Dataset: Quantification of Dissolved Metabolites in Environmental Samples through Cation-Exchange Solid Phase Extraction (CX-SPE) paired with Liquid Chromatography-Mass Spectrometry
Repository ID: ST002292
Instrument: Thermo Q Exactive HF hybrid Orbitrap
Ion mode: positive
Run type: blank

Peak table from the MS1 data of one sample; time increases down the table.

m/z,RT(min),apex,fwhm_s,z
302.223,0.17,2.6e4,22,-
297.192,0.17,2.5e4,11,-
212.901,0.17,1.9e4,12,-
252.138,0.19,4.8e4,24,-
461.273,0.19,3.7e4,16,-
148.112,0.19,3.4e4,34,-
91.042,0.19,3.0e4,17,-
179.035,0.19,2.9e4,20,-
91.051,0.22,7.0e4,103,-
193.095,0.22,5.1e4,107,-
106.066,0.22,2.5e4,27,-
155.082,0.22,1.9e4,16,-
246.243,0.24,4.7e4,125,-
90.011,0.24,4.1e4,23,-
416.373,0.24,2.1e4,14,-
115.095,0.24,1.9e4,7,-
215.103,0.24,1.9e4,8,-
138.969,0.25,8.2e4,22,-
282.030,0.25,7.4e4,80,-
144.928,0.25,4.2e4,49,-
302.138,0.25,3.9e4,62,-
358.234,0.25,3.9e4,18,-
416.021,0.25,3.7e4,9,-
78.956,0.25,3.3e4,36,-
298.176,0.25,3.2e4,34,-
391.190,0.25,2.4e4,5,-
342.107,0.25,1.9e4,7,-
255.207,0.25,1.6e4,7,-
323.057,0.27,4.3e4,29,-
217.107,0.27,2.8e4,73,-
663.454,0.27,2.2e4,18,-
313.143,0.27,2.0e4,7,-
134.097,0.29,3.9e4,42,-
137.071,0.29,2.4e4,33,-
136.971,0.30,9.1e4,32,-
312.276,0.30,5.0e4,82,-
540.535,0.30,3.2e4,66,-
227.139,0.30,3.2e4,80,-
300.195,0.30,2.8e4,44,-
194.129,0.30,2.4e4,38,-
392.192,0.30,2.4e4,9,-
319.055,0.30,2.2e4,42,-
102.075,0.30,2.1e4,12,-
397.398,0.30,1.8e4,13,-
182.190,0.32,2.0e4,10,-
140.143,0.32,1.8e4,37,-
115.076,0.32,1.8e4,13,-
322.165,0.32,1.6e4,5,-
166.975,0.33,7.9e4,81,-
288.207,0.33,2.8e4,26,-
96.058,0.33,2.2e4,11,-
80.948,0.35,4.8e4,108,-
101.079,0.35,3.2e4,33,-
286.212,0.35,1.8e4,5,-
345.181,0.35,1.8e4,7,-
406.057,0.37,2.3e4,45,-
180.113,0.37,2.2e4,32,-
410.183,0.38,2.1e4,16,-
191.129,0.38,1.7e4,10,-
443.032,0.38,1.6e4,10,-
135.102,0.40,2.7e4,57,-
484.058,0.40,1.9e4,10,-
226.211,0.40,1.9e4,8,-
369.101,0.40,1.8e4,9,-
213.094,0.41,1.1e5,6,-
227.385,0.41,2.5e4,6,-
234.185,0.41,1.7e4,15,-
256.059,0.43,6.8e4,79,-
144.081,0.43,3.4e4,26,-
438.179,0.43,2.9e4,74,-
310.036,0.43,2.6e4,6,-
111.081,0.43,2.2e4,11,-
422.203,0.43,1.9e4,11,-
164.093,0.43,1.9e4,7,-
108.056,0.43,1.8e4,13,-
329.171,0.43,1.6e4,11,-
416.215,0.43,1.6e4,9,-
421.049,0.43,1.5e4,14,-
140.986,0.45,2.9e4,90,-
150.113,0.45,2.6e4,12,-
88.022,0.45,1.8e4,10,-
141.066,0.45,1.8e4,12,-
184.181,0.45,1.5e4,7,-
164.107,0.46,2.1e4,13,-
105.045,0.48,1.1e5,9,-
294.952,0.48,5.1e4,88,-
126.078,0.48,3.7e4,23,-
156.102,0.48,2.6e4,61,-
252.025,0.48,2.1e4,38,-
67.030,0.48,1.9e4,10,-
233.112,0.48,1.9e4,9,-
124.112,0.48,1.5e4,9,-
467.147,0.49,4.5e4,37,-
158.097,0.49,3.6e4,87,-
143.154,0.49,2.3e4,13,-
112.095,0.49,2.2e4,11,-
164.118,0.49,2.2e4,23,-
61.062,0.49,2.2e4,17,-
255.207,0.49,1.7e4,13,-
294.033,0.51,3.7e4,105,-
